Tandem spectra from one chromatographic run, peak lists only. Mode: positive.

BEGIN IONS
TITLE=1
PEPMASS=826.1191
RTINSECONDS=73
146.061 2
188.071 42
189.073 4
203.053 4
203.139 4
205.097 16
622.029 100
623.033 17
624.034 3
END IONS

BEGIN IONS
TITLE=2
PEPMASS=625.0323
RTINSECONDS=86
393.970 2
475.993 2
477.990 4
540.006 11
558.017 3
622.029 100
623.032 17
END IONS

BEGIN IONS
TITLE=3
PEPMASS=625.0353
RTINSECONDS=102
393.971 2
475.994 2
477.989 4
540.006 11
558.017 3
622.029 100
623.031 17
END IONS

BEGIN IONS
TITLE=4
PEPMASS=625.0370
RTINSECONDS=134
393.971 3
455.988 2
475.994 3
477.989 5
540.006 12
558.016 4
622.029 100
623.032 17
END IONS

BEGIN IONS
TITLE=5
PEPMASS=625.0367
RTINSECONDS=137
393.973 2
455.989 2
475.994 3
477.990 4
540.006 11
558.017 3
622.029 100
623.032 17
END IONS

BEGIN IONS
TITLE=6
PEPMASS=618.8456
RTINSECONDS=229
125.992 3
245.938 3
269.937 6
274.932 3
287.947 4
289.945 5
290.928 3
291.939 5
292.925 3
309.951 3
311.948 3
329.958 3
331.955 11
333.951 4
349.965 3
351.960 8
352.945 3
353.956 5
371.969 3
373.968 3
391.974 3
393.971 24
395.969 4
413.242 5
413.977 17
415.974 14
416.958 3
455.987 19
457.983 7
475.994 24
477.990 39
478.987 4
540.006 100
541.011 8
558.017 30
559.022 3
END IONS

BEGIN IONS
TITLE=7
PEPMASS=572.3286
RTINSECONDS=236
171.111 4
199.109 7
215.139 4
227.102 7
245.184 2
310.140 3
328.149 12
329.157 2
441.235 2
569.315 100
570.319 40
572.328 6
END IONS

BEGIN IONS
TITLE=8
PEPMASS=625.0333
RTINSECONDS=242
393.972 2
455.987 2
475.993 2
477.990 5
540.006 11
558.017 4
622.029 100
623.031 18
END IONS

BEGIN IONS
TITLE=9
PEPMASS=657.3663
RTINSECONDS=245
135.003 3
184.074 4
534.227 3
657.368 100
END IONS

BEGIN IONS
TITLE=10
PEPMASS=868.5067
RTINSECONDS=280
868.505 100
END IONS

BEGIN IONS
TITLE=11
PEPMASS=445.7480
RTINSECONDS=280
136.081 7
398.340 29
399.347 14
445.747 100
END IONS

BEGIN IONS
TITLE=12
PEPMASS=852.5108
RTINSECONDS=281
850.494 1
852.511 100
END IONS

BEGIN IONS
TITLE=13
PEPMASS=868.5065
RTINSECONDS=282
868.506 100
END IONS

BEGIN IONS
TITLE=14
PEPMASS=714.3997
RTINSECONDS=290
144.079 7
158.908 5
251.093 5
714.399 100
END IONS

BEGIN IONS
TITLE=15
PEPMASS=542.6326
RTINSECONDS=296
89.060 7
133.089 7
144.076 8
177.112 6
232.131 6
540.625 7
540.959 15
542.633 100
END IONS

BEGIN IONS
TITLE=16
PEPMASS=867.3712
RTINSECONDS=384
184.077 6
437.193 10
438.186 4
453.167 100
454.172 26
455.171 11
END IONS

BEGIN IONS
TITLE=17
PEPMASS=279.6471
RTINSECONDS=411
86.096 20
93.071 4
95.088 7
104.107 64
110.973 4
112.991 31
118.921 15
121.022 5
125.001 30
131.002 18
135.924 6
136.931 26
137.005 4
139.031 8
140.923 4
149.012 6
150.039 4
154.941 24
162.945 32
166.061 6
167.041 5
172.952 4
180.958 27
181.027 6
184.073 100
185.074 4
192.957 13
198.967 22
208.005 6
210.969 11
216.978 12
222.021 5
228.973 7
240.032 7
240.098 7
244.024 4
END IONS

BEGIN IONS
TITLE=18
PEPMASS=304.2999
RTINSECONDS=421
86.097 7
91.054 88
92.057 6
118.920 7
124.999 14
131.000 7
139.034 9
166.065 5
180.958 7
184.073 37
198.967 9
208.003 6
212.238 100
213.241 9
240.097 6
302.286 6
304.300 73
END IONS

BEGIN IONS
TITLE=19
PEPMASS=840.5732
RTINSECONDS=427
146.982 20
184.074 3
339.290 12
340.296 2
485.265 52
486.266 13
487.269 3
544.338 100
545.340 27
546.346 5
END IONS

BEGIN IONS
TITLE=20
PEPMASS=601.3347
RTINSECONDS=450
85.101 2
86.098 3
95.086 3
98.984 9
125.000 4
155.011 15
173.020 3
184.073 96
185.076 5
261.037 3
267.268 5
341.306 100
342.308 30
343.314 5
END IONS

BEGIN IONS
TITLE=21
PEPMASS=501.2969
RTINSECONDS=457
120.967 7
145.998 2
176.993 2
184.074 9
195.004 10
341.305 46
342.309 7
381.301 2
443.252 16
444.259 3
461.263 100
462.268 14
477.228 3
END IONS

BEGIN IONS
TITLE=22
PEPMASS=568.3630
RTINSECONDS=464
184.074 27
233.083 4
311.296 4
341.241 5
341.307 100
342.310 19
END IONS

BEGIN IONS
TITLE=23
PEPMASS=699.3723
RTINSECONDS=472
99.045 12
104.107 3
109.102 2
123.117 4
184.074 73
186.078 2
222.094 2
267.266 9
268.270 3
341.304 3
389.310 2
395.319 9
439.343 100
440.344 35
441.347 5
664.452 4
END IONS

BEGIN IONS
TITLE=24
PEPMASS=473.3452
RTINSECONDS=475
125.001 5
184.074 21
473.346 100
END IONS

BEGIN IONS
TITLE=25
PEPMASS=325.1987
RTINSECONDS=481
71.085 6
186.221 100
187.226 13
325.196 7
END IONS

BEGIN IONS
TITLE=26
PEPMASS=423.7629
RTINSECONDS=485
125.000 23
184.075 26
207.064 14
211.064 18
229.073 20
247.087 20
281.139 33
309.129 16
327.143 17
331.216 13
365.194 100
366.200 15
369.197 25
387.210 25
421.225 15
END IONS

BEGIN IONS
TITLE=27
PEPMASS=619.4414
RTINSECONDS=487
125.992 3
168.002 3
184.074 3
245.939 3
267.942 3
269.935 3
274.933 2
287.947 5
289.944 6
290.928 4
291.938 4
292.925 2
309.954 3
311.953 3
329.958 4
331.953 9
333.952 2
349.964 3
351.961 8
353.957 6
373.962 3
393.972 21
395.969 4
413.976 12
415.973 14
416.955 2
455.989 18
457.982 7
475.994 20
477.989 36
478.983 3
540.007 100
541.011 7
558.017 34
602.024 2
619.440 15
END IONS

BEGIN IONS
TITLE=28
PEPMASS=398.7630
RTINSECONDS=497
109.101 4
115.960 7
125.002 6
163.014 6
184.072 10
311.295 100
312.301 13
313.206 6
319.198 21
331.216 5
337.204 28
338.209 12
352.348 4
355.219 10
END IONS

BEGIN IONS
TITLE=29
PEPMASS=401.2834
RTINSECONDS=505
81.069 5
88.022 5
95.084 8
98.099 5
99.026 5
115.959 8
116.016 11
116.053 10
125.000 7
130.050 12
144.011 8
163.016 6
181.026 6
184.075 7
240.269 46
241.272 9
252.268 8
256.218 4
264.266 6
281.230 15
283.262 12
298.267 100
299.263 18
300.254 8
301.254 4
311.294 68
312.298 17
319.195 12
320.204 10
337.206 33
338.207 8
355.220 6
384.254 8
401.284 22
END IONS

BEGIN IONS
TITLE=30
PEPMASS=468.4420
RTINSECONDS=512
102.091 16
103.093 4
114.065 6
123.116 5
184.074 32
184.173 7
311.296 100
312.302 14
328.321 13
329.319 5
368.352 95
369.354 41
394.367 5
468.443 72
END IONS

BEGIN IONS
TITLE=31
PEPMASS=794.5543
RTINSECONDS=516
107.047 3
109.100 6
149.133 4
184.074 100
185.076 7
195.003 11
229.143 4
267.273 3
277.218 14
341.304 13
351.251 6
437.200 3
495.405 55
496.406 16
511.395 4
533.411 3
535.438 44
536.442 17
537.435 5
599.497 7
617.512 42
618.414 5
618.520 22
619.510 6
635.526 36
636.421 10
636.531 12
637.534 5
658.441 4
659.446 3
758.536 7
791.492 4
791.569 4
792.527 3
792.581 5
794.559 4
END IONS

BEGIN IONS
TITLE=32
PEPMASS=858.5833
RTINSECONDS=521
93.070 2
184.074 100
185.076 7
283.018 17
341.305 2
575.499 4
597.485 6
598.489 3
601.515 9
602.524 4
675.520 11
676.522 4
797.500 3
799.507 5
800.515 3
801.518 2
856.560 4
858.582 18
END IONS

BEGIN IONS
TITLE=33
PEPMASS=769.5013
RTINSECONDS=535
81.069 3
117.072 3
135.118 2
184.073 100
185.078 5
279.266 4
291.117 3
311.148 3
313.272 4
314.280 3
337.271 13
339.286 3
359.259 2
364.263 4
378.215 4
380.209 3
407.235 3
409.258 4
415.221 3
433.231 24
434.237 7
439.220 4
457.236 24
458.237 8
599.502 5
625.517 4
629.559 3
766.534 4
767.398 8
769.496 23
END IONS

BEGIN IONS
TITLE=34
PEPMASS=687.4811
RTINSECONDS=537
184.073 28
280.264 5
335.223 10
391.242 6
392.248 3
685.459 13
687.479 100
END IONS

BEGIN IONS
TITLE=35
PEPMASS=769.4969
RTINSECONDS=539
95.087 3
113.097 3
120.966 7
124.998 3
146.980 6
151.148 4
184.073 100
185.076 9
195.000 3
279.271 3
313.273 12
337.274 14
338.279 9
339.286 4
351.253 3
378.209 5
407.242 3
415.224 6
416.228 4
433.234 34
434.234 9
439.228 4
440.222 4
457.232 33
458.240 9
459.237 4
531.278 3
597.485 3
599.518 3
625.522 8
627.527 5
629.479 3
629.549 5
630.564 3
754.511 3
769.500 36
END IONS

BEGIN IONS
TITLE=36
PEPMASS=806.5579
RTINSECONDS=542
86.097 2
146.982 13
184.073 100
185.077 5
599.504 3
621.485 8
622.488 3
623.499 3
745.476 7
746.483 3
747.494 2
804.550 11
806.558 8
END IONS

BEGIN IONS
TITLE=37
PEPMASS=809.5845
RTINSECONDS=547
86.097 3
124.999 2
146.982 12
184.073 100
185.077 4
502.330 3
600.506 3
601.512 3
622.487 4
623.495 9
624.501 3
629.476 13
630.479 4
746.480 3
747.485 7
748.490 3
753.469 11
754.473 3
805.554 4
806.558 11
807.563 6
809.588 2
END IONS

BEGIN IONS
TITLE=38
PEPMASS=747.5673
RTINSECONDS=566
184.073 100
185.076 6
306.278 3
307.284 3
308.294 5
309.296 2
310.304 3
313.275 18
314.276 3
337.274 13
338.278 3
573.488 5
603.530 5
747.570 3
END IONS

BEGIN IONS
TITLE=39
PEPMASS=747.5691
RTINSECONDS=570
125.000 3
184.073 100
185.077 7
306.280 4
307.284 4
308.293 6
309.297 5
310.299 2
313.274 17
314.281 3
337.274 12
338.278 3
603.531 3
744.556 2
747.571 2
END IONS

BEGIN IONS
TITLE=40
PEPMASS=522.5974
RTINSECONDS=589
184.072 16
223.094 3
270.317 3
522.599 100
END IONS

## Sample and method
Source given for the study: food metagenome
Acquired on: maXis
Preparation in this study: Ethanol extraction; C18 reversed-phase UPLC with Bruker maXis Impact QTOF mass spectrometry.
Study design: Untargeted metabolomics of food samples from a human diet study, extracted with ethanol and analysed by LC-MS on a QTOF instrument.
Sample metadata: method: C18 RP-UPLC, Bruker maXis Impact QTOF; material: food; extract: ethanol
Title: ONR - Human Diet - QTOF
Keywords: food
Accession: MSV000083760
